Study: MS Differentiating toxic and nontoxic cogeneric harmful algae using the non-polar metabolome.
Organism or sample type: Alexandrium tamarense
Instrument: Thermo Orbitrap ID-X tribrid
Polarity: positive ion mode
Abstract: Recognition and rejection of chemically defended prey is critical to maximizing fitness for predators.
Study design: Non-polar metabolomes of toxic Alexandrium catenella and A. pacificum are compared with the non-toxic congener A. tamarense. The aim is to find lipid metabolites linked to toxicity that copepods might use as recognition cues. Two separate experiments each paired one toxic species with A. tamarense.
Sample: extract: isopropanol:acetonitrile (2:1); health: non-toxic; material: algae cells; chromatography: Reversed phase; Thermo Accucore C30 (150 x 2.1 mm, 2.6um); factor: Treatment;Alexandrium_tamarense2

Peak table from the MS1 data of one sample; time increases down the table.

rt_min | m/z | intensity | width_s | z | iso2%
6.89 | 963.707 | 7.0e5 | 5 | - | -
6.89 | 690.603 | 6.2e5 | 3 | - | -
6.89 | 1127.741 | 6.1e5 | 5 | 1 | -
6.90 | 850.713 | 4.1e6 | 3 | 1 | 13
6.90 | 876.729 | 2.2e6 | 4 | 1 | -
6.90 | 640.624 | 1.2e6 | 4 | 1 | -
6.90 | 1749.304 | 1.1e6 | 2 | 1 | 85
6.90 | 571.549 | 8.4e5 | 3 | - | -
6.90 | 886.713 | 7.7e5 | 7 | 1 | -
6.90 | 855.668 | 6.4e5 | 3 | - | -
6.90 | 1003.777 | 6.2e5 | 13 | - | -
6.90 | 1022.754 | 5.6e6 | 4 | 1 | 23
6.90 | 916.739 | 4.8e6 | 4 | 1 | -
6.90 | 830.687 | 3.8e6 | 8 | 1 | -
6.90 | 820.645 | 3.0e6 | 3 | 1 | -
6.90 | 952.760 | 2.4e6 | 4 | 1 | -
6.90 | 952.796 | 1.9e6 | 5 | 1 | -
6.90 | 902.745 | 1.8e6 | 5 | 1 | 85
6.90 | 1178.866 | 8.6e5 | 4 | 1 | -
6.90 | 992.828 | 7.9e5 | 6 | 1 | -
6.90 | 872.734 | 7.6e5 | 4 | 1 | -
6.90 | 900.766 | 7.3e5 | 4 | - | -
6.90 | 860.725 | 7.1e5 | 4 | - | -
6.90 | 1027.816 | 6.3e5 | 8 | - | -
6.91 | 1010.781 | 2.0e6 | 6 | 1 | 41
6.91 | 837.601 | 2.0e6 | 4 | 1 | -
6.91 | 978.812 | 1.2e6 | 4 | - | -
6.91 | 826.714 | 1.2e6 | 4 | 1 | -
6.91 | 966.812 | 1.2e6 | 4 | 1 | -
6.91 | 1054.843 | 7.9e5 | 4 | 1 | -
6.91 | 990.724 | 7.5e5 | 12 | - | -
6.91 | 913.689 | 7.1e5 | 6 | 1 | -
6.91 | 1028.828 | 6.9e5 | 9 | - | -
6.91 | 1096.802 | 6.8e5 | 3 | 1 | -
6.91 | 901.769 | 6.8e5 | 5 | - | -
6.91 | 887.674 | 6.7e5 | 3 | 1 | -
6.91 | 1166.865 | 6.6e5 | 2 | - | -
6.92 | 1002.812 | 3.6e6 | 3 | 1 | -
6.92 | 1016.828 | 2.1e6 | 5 | 1 | -
6.92 | 890.687 | 1.3e6 | 3 | 1 | -
6.92 | 813.659 | 1.1e6 | 5 | - | -
6.92 | 812.656 | 1.1e6 | 5 | - | -
6.92 | 818.687 | 6.9e5 | 5 | - | -
6.92 | 989.721 | 6.8e5 | 5 | - | -
6.92 | 792.672 | 6.4e5 | 9 | - | -
6.92 | 770.630 | 6.4e5 | 4 | 1 | -
6.93 | 901.732 | 1.6e6 | 7 | - | -
6.93 | 806.687 | 1.4e6 | 7 | - | -
6.93 | 886.749 | 1.3e6 | 4 | - | -
6.93 | 938.692 | 1.3e6 | 3 | - | -
6.93 | 1198.865 | 7.8e5 | 3 | - | -
6.93 | 835.642 | 7.0e5 | 4 | 1 | -
6.94 | 391.284 | 5.5e6 | 42 | - | -
6.94 | 956.770 | 3.0e6 | 2 | - | -
6.94 | 744.593 | 2.2e6 | 3 | 1 | -
6.94 | 1178.917 | 2.0e6 | 4 | 1 | 42
6.94 | 994.786 | 1.9e6 | 4 | 1 | 32
6.94 | 915.648 | 1.5e6 | 3 | 1 | -
6.94 | 780.629 | 1.2e6 | 7 | 1 | -
6.94 | 1116.881 | 6.5e5 | 3 | 1 | -
6.95 | 834.719 | 3.9e6 | 4 | 1 | 15
6.95 | 898.692 | 3.3e6 | 3 | 1 | 32
6.95 | 980.770 | 2.8e6 | 8 | 1 | -
6.95 | 860.734 | 2.2e6 | 4 | 1 | -
6.95 | 914.724 | 1.3e6 | 3 | - | -
6.95 | 1192.881 | 6.9e5 | 3 | 1 | -
6.95 | 279.159 | 6.6e5 | 29 | - | -
6.96 | 982.750 | 5.0e6 | 7 | 1 | -
6.96 | 872.677 | 3.2e6 | 4 | 1 | -
6.96 | 965.663 | 2.8e6 | 4 | 1 | -
6.96 | 926.745 | 2.5e6 | 6 | 1 | 26
6.96 | 988.739 | 2.2e6 | 4 | - | -
6.96 | 964.721 | 2.1e6 | 3 | - | -
6.96 | 947.774 | 2.0e6 | 2 | - | -
6.96 | 794.687 | 1.8e6 | 4 | 1 | -
6.96 | 1008.765 | 1.5e6 | 6 | 1 | -
6.96 | 1052.828 | 1.4e6 | 7 | 1 | -
6.96 | 810.719 | 1.2e6 | 3 | 1 | -
6.96 | 768.672 | 1.1e6 | 3 | 1 | -
6.96 | 901.584 | 1.0e6 | 5 | 1 | -
6.96 | 1066.844 | 9.3e5 | 4 | 1 | -
6.96 | 839.674 | 9.0e5 | 4 | 1 | -
6.96 | 738.603 | 7.4e5 | 3 | - | -
6.96 | 904.793 | 6.1e5 | 5 | - | -
6.97 | 1020.802 | 4.7e6 | 7 | 1 | -
6.97 | 1044.802 | 3.8e6 | 3 | 1 | 37
6.97 | 946.771 | 3.7e6 | 4 | 1 | -
6.97 | 941.663 | 2.5e6 | 7 | 1 | -
6.97 | 964.739 | 2.4e6 | 4 | 1 | -
6.97 | 1030.865 | 9.5e5 | 4 | 1 | -
6.97 | 857.685 | 8.8e5 | 3 | - | -
6.97 | 972.708 | 7.9e5 | 3 | 1 | -
6.97 | 856.682 | 7.8e5 | 3 | - | -
6.97 | 1880.384 | 7.8e5 | 2 | 1 | -
6.97 | 987.718 | 7.2e5 | 2 | - | -
6.97 | 1029.831 | 6.8e5 | 8 | - | -
6.98 | 1016.849 | 1.5e6 | 4 | 1 | -
6.98 | 1082.308 | 1.2e6 | 3 | 1 | 44
6.98 | 631.564 | 8.6e5 | 4 | 1 | -
6.98 | 331.284 | 7.5e5 | 6 | - | -
6.98 | 862.749 | 6.9e5 | 7 | - | -
6.98 | 1002.776 | 6.7e5 | 7 | - | -
6.99 | 839.616 | 3.4e6 | 3 | 1 | 19
6.99 | 822.661 | 3.0e6 | 3 | 1 | -
6.99 | 917.579 | 2.2e6 | 4 | 1 | -
6.99 | 948.786 | 2.1e6 | 3 | 1 | 28
6.99 | 810.661 | 1.9e6 | 4 | 1 | -
6.99 | 1218.948 | 1.4e6 | 3 | 1 | 37
6.99 | 652.624 | 1.1e6 | 4 | 1 | -
6.99 | 1081.308 | 9.9e5 | 4 | - | -
6.99 | 746.630 | 9.9e5 | 4 | - | -
6.99 | 810.697 | 9.6e5 | 6 | 1 | -
6.99 | 747.633 | 8.6e5 | 4 | - | -
6.99 | 976.817 | 8.0e5 | 4 | - | -
6.99 | 971.774 | 7.3e5 | 2 | - | -
6.99 | 912.763 | 6.9e5 | 7 | - | -
6.99 | 890.723 | 6.8e5 | 3 | 1 | -
6.99 | 913.768 | 6.6e5 | 3 | - | -
7.00 | 878.745 | 8.8e5 | 8 | 1 | -
7.00 | 1314.051 | 7.9e5 | 3 | - | -
7.00 | 852.729 | 7.7e5 | 5 | 1 | -
7.00 | 868.703 | 7.3e5 | 4 | - | -
7.01 | 892.703 | 1.7e6 | 3 | 1 | -
7.01 | 887.753 | 1.1e6 | 8 | - | -
7.01 | 993.795 | 1.1e6 | 3 | - | -
7.01 | 908.755 | 9.9e5 | 3 | 1 | -
7.01 | 1573.967 | 9.6e5 | 3 | 1 | 71
7.01 | 740.619 | 9.0e5 | 4 | 1 | -
7.01 | 987.784 | 8.0e5 | 8 | - | -
7.01 | 938.781 | 7.9e5 | 3 | - | -
7.01 | 968.828 | 7.7e5 | 8 | - | -
7.01 | 963.784 | 6.6e5 | 10 | - | -
7.01 | 929.615 | 3.9e6 | 5 | 1 | 23
7.01 | 1068.820 | 2.2e6 | 3 | 1 | -
7.01 | 837.658 | 1.2e6 | 8 | 1 | -
7.01 | 846.661 | 1.1e6 | 4 | - | -
7.01 | 682.598 | 1.1e6 | 3 | 1 | -
7.01 | 1042.805 | 1.1e6 | 4 | 1 | -
7.01 | 915.706 | 7.9e5 | 6 | 1 | -
7.02 | 712.588 | 5.4e6 | 4 | 1 | 12
7.02 | 695.561 | 1.5e6 | 3 | 1 | -
7.02 | 734.630 | 1.3e6 | 3 | 1 | -
7.02 | 916.797 | 1.1e6 | 5 | 1 | -
7.02 | 955.816 | 1.1e6 | 8 | - | -
7.03 | 996.802 | 4.8e6 | 4 | 1 | 26
7.03 | 808.703 | 3.8e6 | 4 | 1 | -
7.03 | 902.781 | 2.3e6 | 4 | 1 | -
7.03 | 784.645 | 2.2e6 | 6 | 1 | 24
7.03 | 928.797 | 2.0e6 | 4 | 1 | -
7.03 | 940.739 | 1.9e6 | 4 | - | -
7.03 | 928.739 | 1.8e6 | 3 | 1 | -
7.03 | 832.682 | 1.5e6 | 4 | 1 | -
7.03 | 992.791 | 1.5e6 | 4 | - | -
7.03 | 952.797 | 1.4e6 | 8 | - | -
7.03 | 1022.808 | 1.4e6 | 7 | - | -
7.03 | 942.812 | 1.3e6 | 3 | 1 | -
7.03 | 847.664 | 1.3e6 | 3 | - | -
7.03 | 902.745 | 1.2e6 | 11 | - | -
7.03 | 878.781 | 1.2e6 | 4 | 1 | -
7.03 | 943.758 | 1.2e6 | 3 | - | -
7.03 | 942.755 | 1.2e6 | 3 | - | -
7.03 | 892.797 | 1.0e6 | 3 | 1 | -
7.03 | 913.768 | 7.6e5 | 7 | - | -
7.03 | 788.655 | 6.5e5 | 11 | - | -
7.03 | 1077.758 | 6.1e5 | 4 | - | -
7.04 | 910.750 | 5.4e6 | 8 | 1 | 17
7.04 | 970.786 | 5.1e6 | 4 | 1 | -
7.04 | 898.692 | 3.9e6 | 4 | - | -
7.04 | 915.718 | 3.7e6 | 3 | - | -
7.04 | 954.776 | 2.8e6 | 4 | 1 | -
7.04 | 871.574 | 2.6e6 | 4 | - | -
7.04 | 917.663 | 2.1e6 | 4 | 1 | 21
7.04 | 891.648 | 1.7e6 | 5 | 1 | -
7.04 | 918.718 | 1.4e6 | 6 | - | -
7.04 | 990.797 | 1.2e6 | 5 | - | -
7.04 | 1831.381 | 9.3e5 | 3 | 1 | 87
7.04 | 980.791 | 8.1e5 | 4 | 1 | -
7.04 | 1882.400 | 7.5e5 | 2 | 1 | -
7.04 | 1806.370 | 7.0e5 | 4 | - | -
7.05 | 990.755 | 4.2e6 | 4 | 1 | -
7.05 | 1071.821 | 1.7e6 | 4 | - | -
7.05 | 1070.817 | 1.5e6 | 4 | - | -
7.05 | 991.679 | 1.1e6 | 4 | 1 | -
7.05 | 711.734 | 1.1e6 | 3 | - | -
7.05 | 1907.413 | 9.4e5 | 2 | 1 | -
7.05 | 966.812 | 8.1e5 | 6 | 1 | -
7.05 | 1858.400 | 7.6e5 | 3 | - | -
7.05 | 880.739 | 6.5e5 | 4 | - | -
7.06 | 967.679 | 4.7e6 | 3 | 1 | 22
7.06 | 882.698 | 3.8e6 | 3 | 1 | 20
7.06 | 1056.802 | 3.1e6 | 4 | 1 | 26
7.06 | 697.718 | 2.5e6 | 3 | 1 | -
7.06 | 1606.153 | 1.1e6 | 2 | 1 | -
7.06 | 1158.818 | 1.1e6 | 3 | 1 | -
7.06 | 1018.786 | 1.1e6 | 3 | - | -
7.06 | 969.831 | 8.6e5 | 9 | - | -
7.06 | 1398.936 | 8.0e5 | 3 | 1 | -
7.06 | 1019.847 | 6.4e5 | 5 | - | -
7.06 | 1417.121 | 6.3e5 | 3 | - | -
7.07 | 742.635 | 3.2e6 | 3 | 1 | -
7.07 | 860.734 | 2.2e6 | 5 | - | -
7.07 | 888.765 | 2.1e6 | 4 | 1 | -
7.07 | 978.812 | 1.4e6 | 4 | 1 | -
7.07 | 889.689 | 1.2e6 | 3 | - | -
7.07 | 772.645 | 1.2e6 | 4 | 1 | -
7.07 | 1004.828 | 1.1e6 | 7 | 1 | -
7.07 | 1030.805 | 1.1e6 | 3 | 1 | -
7.07 | 988.796 | 9.9e5 | 5 | 1 | -
7.08 | 906.755 | 4.7e6 | 4 | 1 | 23
7.08 | 848.677 | 3.7e6 | 6 | - | -
7.08 | 1056.820 | 2.9e6 | 4 | 1 | -
7.08 | 954.812 | 2.0e6 | 8 | - | -
7.08 | 986.775 | 1.7e6 | 7 | - | -
7.08 | 864.706 | 1.6e6 | 3 | - | -
7.08 | 815.675 | 1.0e6 | 10 | - | -
7.08 | 1399.063 | 7.1e5 | 4 | 1 | 38
7.08 | 1250.880 | 6.4e5 | 2 | 1 | -
7.09 | 1050.785 | 3.4e6 | 3 | 1 | 28
7.09 | 938.781 | 2.8e6 | 3 | 1 | -
7.09 | 841.632 | 1.5e6 | 3 | 1 | -
7.09 | 810.719 | 1.4e6 | 3 | 1 | -
7.09 | 893.660 | 9.3e5 | 3 | - | -
7.09 | 919.722 | 8.4e5 | 6 | - | -
7.09 | 980.828 | 8.3e5 | 4 | 1 | -
7.09 | 1130.808 | 7.6e5 | 3 | 1 | -
7.09 | 1018.843 | 6.1e5 | 10 | - | -
7.10 | 716.619 | 1.6e6 | 4 | 1 | -
7.10 | 862.713 | 1.4e6 | 3 | 1 | -
7.10 | 960.765 | 1.4e6 | 12 | 1 | -
7.10 | 1155.326 | 1.3e6 | 3 | 1 | 82
7.11 | 760.645 | 2.4e6 | 4 | 1 | -
7.11 | 696.614 | 2.1e6 | 4 | 1 | -
7.11 | 894.666 | 1.6e6 | 2 | 1 | -
7.11 | 932.792 | 8.2e5 | 7 | 1 | -
7.11 | 1506.121 | 7.0e5 | 3 | 1 | 61
7.11 | 670.598 | 6.2e5 | 3 | - | -
7.12 | 943.678 | 5.1e6 | 3 | 1 | 29
7.12 | 966.754 | 4.7e6 | 3 | 1 | -
7.12 | 1811.403 | 7.5e5 | 2 | - | -
7.13 | 642.603 | 3.5e6 | 3 | 1 | -
7.13 | 950.723 | 2.1e6 | 4 | 1 | 29
7.13 | 863.673 | 1.3e6 | 4 | - | -
7.13 | 1859.410 | 1.3e6 | 4 | 1 | -
7.13 | 1000.739 | 1.2e6 | 3 | 1 | -
7.13 | 766.692 | 9.9e5 | 3 | - | -
7.13 | 794.666 | 9.1e5 | 3 | 1 | -
7.13 | 995.789 | 9.1e5 | 3 | - | -
7.13 | 916.721 | 7.3e5 | 8 | - | -
7.13 | 647.559 | 7.1e5 | 2 | - | -
7.13 | 904.760 | 3.4e6 | 4 | 1 | -
7.13 | 993.694 | 3.3e6 | 4 | 1 | 30
7.13 | 878.745 | 2.8e6 | 4 | 1 | -
7.13 | 1909.428 | 1.3e6 | 2 | 1 | 96
7.13 | 668.619 | 8.1e5 | 3 | - | -
7.14 | 1016.770 | 3.7e6 | 3 | - | -
7.14 | 929.616 | 2.6e6 | 4 | 1 | 16
7.14 | 854.745 | 2.4e6 | 4 | 1 | -
7.14 | 1022.802 | 2.2e6 | 3 | 1 | -
7.14 | 932.734 | 2.0e6 | 4 | 1 | -
7.14 | 173.448 | 1.4e6 | 4 | - | -
7.14 | 891.705 | 1.3e6 | 6 | - | -
7.14 | 1299.031 | 1.0e6 | 4 | 1 | -
7.14 | 908.761 | 8.9e5 | 3 | - | -
7.14 | 1781.365 | 8.6e5 | 4 | 1 | 71
7.14 | 909.716 | 7.2e5 | 3 | - | -
7.15 | 920.771 | 3.1e6 | 4 | 1 | -
7.15 | 834.719 | 3.0e6 | 7 | 1 | 16
7.15 | 684.614 | 3.0e6 | 4 | 1 | -
7.15 | 1018.864 | 2.5e6 | 4 | 1 | 43
7.15 | 824.677 | 2.3e6 | 8 | 1 | -
7.15 | 748.645 | 2.3e6 | 4 | 1 | -
7.15 | 957.831 | 1.5e6 | 4 | - | -
7.15 | 1341.079 | 1.3e6 | 4 | 1 | 71
7.15 | 976.739 | 1.3e6 | 3 | 1 | -
7.15 | 1807.381 | 1.2e6 | 4 | 1 | 89
7.15 | 1519.169 | 1.1e6 | 4 | 1 | -
7.15 | 754.692 | 8.3e5 | 3 | - | -
7.15 | 1858.400 | 7.2e5 | 3 | - | -
7.15 | 1113.878 | 6.9e5 | 4 | 1 | -
7.15 | 915.785 | 6.1e5 | 6 | - | -
7.16 | 1096.851 | 5.1e6 | 3 | 1 | -
7.16 | 798.661 | 4.2e6 | 4 | 1 | 19
7.16 | 933.774 | 4.1e6 | 4 | 1 | -
7.16 | 947.789 | 3.4e6 | 3 | - | -
7.16 | 865.632 | 2.7e6 | 3 | 1 | -
7.16 | 928.760 | 2.7e6 | 6 | - | -
7.16 | 962.781 | 2.7e6 | 4 | 1 | -
7.16 | 1070.836 | 2.1e6 | 5 | 1 | -
7.16 | 849.680 | 2.1e6 | 4 | 1 | -
7.16 | 1032.880 | 1.3e6 | 3 | 1 | -
7.16 | 1729.335 | 1.1e6 | 2 | 1 | -
7.16 | 841.690 | 1.0e6 | 6 | - | -
7.16 | 918.755 | 1.0e6 | 5 | - | -
7.16 | 1706.336 | 8.1e5 | 2 | - | -
7.16 | 891.727 | 7.9e5 | 3 | - | -
7.16 | 840.687 | 7.9e5 | 8 | - | -
7.16 | 1092.880 | 7.8e5 | 4 | 1 | -
7.16 | 902.720 | 7.6e5 | 6 | - | -
7.16 | 764.655 | 6.5e5 | 7 | 1 | -
7.16 | 1052.827 | 6.4e5 | 3 | - | -
7.16 | 338.342 | 6.2e5 | 15 | - | -
7.17 | 891.647 | 3.4e6 | 4 | 1 | 14
7.17 | 982.750 | 2.1e6 | 4 | 1 | -
7.17 | 920.734 | 1.1e6 | 3 | 1 | -
7.17 | 868.739 | 8.8e5 | 4 | 1 | -
7.17 | 867.705 | 7.6e5 | 4 | 1 | -
7.17 | 1755.349 | 7.6e5 | 2 | 1 | -
7.18 | 718.635 | 2.8e6 | 4 | 1 | -
7.18 | 1006.843 | 1.9e6 | 4 | 1 | 43
7.18 | 945.610 | 1.4e6 | 3 | 1 | -
7.18 | 746.608 | 9.8e5 | 4 | 1 | -
7.18 | 782.666 | 7.4e5 | 3 | - | -
7.18 | 904.797 | 6.9e5 | 10 | - | -
7.19 | 954.776 | 5.2e6 | 6 | 1 | -
7.19 | 888.765 | 4.8e6 | 4 | 1 | 17
7.19 | 862.749 | 4.5e6 | 3 | 1 | -
7.19 | 478.389 | 3.0e6 | 41 | - | -
7.19 | 929.764 | 1.8e6 | 7 | - | -
7.19 | 942.755 | 1.5e6 | 3 | - | -
7.19 | 1601.999 | 1.0e6 | 3 | 1 | 56
7.19 | 976.760 | 1.0e6 | 4 | 1 | -
7.19 | 856.739 | 7.3e5 | 4 | - | -
7.19 | 1834.399 | 6.4e5 | 7 | - | -
7.19 | 1362.936 | 6.3e5 | 2 | 1 | -
7.19 | 1008.765 | 6.3e5 | 2 | 1 | -
7.19 | 932.826 | 6.2e5 | 5 | - | -
7.20 | 992.770 | 2.7e6 | 3 | 1 | -
7.20 | 861.589 | 1.9e6 | 4 | 1 | -
7.20 | 893.721 | 8.2e5 | 8 | - | -
7.20 | 1020.801 | 6.7e5 | 3 | 1 | -
7.20 | 1393.121 | 6.7e5 | 3 | 1 | -
7.21 | 969.694 | 4.2e6 | 3 | 1 | 19
7.21 | 838.750 | 3.1e6 | 4 | 1 | 13
7.21 | 1419.137 | 2.0e6 | 3 | 1 | -
7.21 | 865.689 | 1.6e6 | 4 | 1 | -
7.21 | 1229.346 | 1.3e6 | 4 | 1 | 82
7.21 | 1912.447 | 1.2e6 | 3 | - | -
7.21 | 736.645 | 7.9e5 | 5 | - | -
7.21 | 986.808 | 7.8e5 | 4 | - | -
7.21 | 980.792 | 6.8e5 | 8 | - | -
7.21 | 960.735 | 6.1e5 | 5 | - | -
7.22 | 998.817 | 1.8e6 | 5 | - | -
7.22 | 1445.153 | 1.6e6 | 4 | 1 | 64
7.22 | 1961.459 | 9.4e5 | 4 | 1 | -
7.22 | 790.671 | 7.3e5 | 7 | 1 | -
7.22 | 840.729 | 6.4e5 | 6 | - | -
7.23 | 912.765 | 4.7e6 | 10 | 1 | 17
7.23 | 1019.710 | 4.5e6 | 3 | 1 | 25
7.23 | 926.723 | 2.9e6 | 5 | 1 | -
7.23 | 1042.786 | 2.6e6 | 4 | 1 | 47
7.23 | 906.776 | 1.3e6 | 7 | 1 | -
7.23 | 917.721 | 1.0e6 | 8 | 1 | -
7.23 | 1002.755 | 8.8e5 | 3 | 1 | -
7.23 | 868.760 | 6.6e5 | 4 | - | -
7.23 | 1476.984 | 6.3e5 | 3 | 1 | -
7.24 | 992.849 | 4.2e6 | 3 | 1 | 22
7.24 | 866.723 | 2.8e6 | 2 | 1 | -
7.24 | 1006.865 | 2.4e6 | 3 | 1 | 19
7.24 | 1835.412 | 1.4e6 | 4 | 1 | 76
7.24 | 1885.427 | 9.6e5 | 4 | 1 | 98
7.24 | 1110.867 | 7.6e5 | 3 | - | -
7.24 | 1859.413 | 7.4e5 | 3 | 1 | -
7.24 | 786.701 | 5.1e6 | 4 | 1 | 22
7.24 | 843.648 | 3.7e6 | 3 | 1 | 17
7.24 | 800.716 | 2.5e6 | 4 | 1 | -
7.24 | 392.288 | 1.6e6 | 17 | - | -
7.24 | 894.755 | 1.4e6 | 4 | 1 | -
7.24 | 587.467 | 7.2e5 | 8 | - | -
7.24 | 1708.354 | 6.4e5 | 3 | - | -
7.24 | 945.831 | 6.4e5 | 10 | - | -
7.25 | 939.784 | 5.4e6 | 7 | 1 | -
7.25 | 1733.365 | 2.6e6 | 3 | 1 | 75
7.25 | 1709.364 | 2.1e6 | 3 | 1 | 87
7.25 | 1759.381 | 1.7e6 | 3 | 1 | 105
7.25 | 890.780 | 1.6e6 | 6 | - | -
7.25 | 1683.350 | 1.2e6 | 3 | 1 | 56
7.25 | 896.734 | 1.2e6 | 3 | 1 | -
7.25 | 1786.400 | 9.4e5 | 10 | - | -
7.25 | 986.781 | 8.8e5 | 6 | - | -
7.25 | 882.719 | 8.4e5 | 4 | 1 | -
7.26 | 893.663 | 5.5e6 | 4 | 1 | 25
7.26 | 850.692 | 5.4e6 | 4 | 1 | 17
7.26 | 916.739 | 4.3e6 | 3 | 1 | 27
7.26 | 867.647 | 2.9e6 | 4 | 1 | -
7.26 | 913.620 | 2.0e6 | 4 | 1 | 28
7.26 | 173.448 | 1.3e6 | 6 | - | -
7.26 | 946.749 | 8.6e5 | 5 | 1 | -
7.26 | 744.652 | 7.7e5 | 3 | - | -
7.26 | 782.702 | 6.5e5 | 3 | - | -
7.27 | 774.661 | 2.5e6 | 7 | 1 | 20
7.27 | 900.708 | 2.3e6 | 6 | 1 | -
7.27 | 930.812 | 1.9e6 | 4 | 1 | -
7.27 | 932.828 | 1.4e6 | 4 | 1 | -
7.27 | 730.613 | 1.4e6 | 4 | 1 | -
7.27 | 173.449 | 1.3e6 | 6 | - | -
7.27 | 369.352 | 1.1e6 | 5 | - | -
7.27 | 965.800 | 6.6e5 | 3 | 1 | -
7.28 | 1534.153 | 5.1e6 | 3 | 1 | 52
7.28 | 906.812 | 2.6e6 | 4 | 1 | 30
7.28 | 956.828 | 2.0e6 | 6 | - | -
